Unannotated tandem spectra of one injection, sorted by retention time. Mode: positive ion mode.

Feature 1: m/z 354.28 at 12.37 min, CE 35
DOMINANT | 103.05; 175.07; 337.26
MAJOR | 336.44
MINOR | 267.03; 319.29; 335.37
TRACE | 279.34; 284.97; 301.29

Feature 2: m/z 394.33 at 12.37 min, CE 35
DOMINANT | 250.16; 251.21; 265.20; 376.29
MAJOR | 155.03; 236.17; 237.16; 264.29; 375.25; 377.24

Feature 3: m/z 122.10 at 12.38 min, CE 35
DOMINANT | 102.05; 104.03
MINOR | 81.45
TRACE | 79.03; 93.16; 94.04; 95.12; 105.14

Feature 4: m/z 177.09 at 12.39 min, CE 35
DOMINANT | 105.00; 123.04
TRACE | 54.97; 149.00; 159.10

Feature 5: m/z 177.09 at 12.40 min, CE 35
DOMINANT | 105.07; 123.00
TRACE | 55.02; 159.15

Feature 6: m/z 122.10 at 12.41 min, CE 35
DOMINANT | 101.98; 104.08
MINOR | 81.44
TRACE | 79.06; 92.96; 94.00; 95.08; 104.94

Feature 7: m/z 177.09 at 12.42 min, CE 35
DOMINANT | 105.00; 122.97
TRACE | 54.97

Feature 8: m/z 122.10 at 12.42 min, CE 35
DOMINANT | 102.03; 104.10
MINOR | 79.03; 81.48
TRACE | 93.02; 94.08; 95.10; 103.48; 105.02

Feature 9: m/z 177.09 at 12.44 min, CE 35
DOMINANT | 105.01; 122.99
TRACE | 55.03

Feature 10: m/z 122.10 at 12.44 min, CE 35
DOMINANT | 101.98; 104.05
MINOR | 78.96; 81.46
TRACE | 93.06; 93.95; 95.02; 105.01

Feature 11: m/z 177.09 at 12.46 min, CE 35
DOMINANT | 104.99; 123.01
TRACE | 54.93

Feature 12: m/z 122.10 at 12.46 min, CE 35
DOMINANT | 102.04; 104.09
MINOR | 78.97; 81.53
TRACE | 93.16; 94.14; 95.15; 101.11; 105.12

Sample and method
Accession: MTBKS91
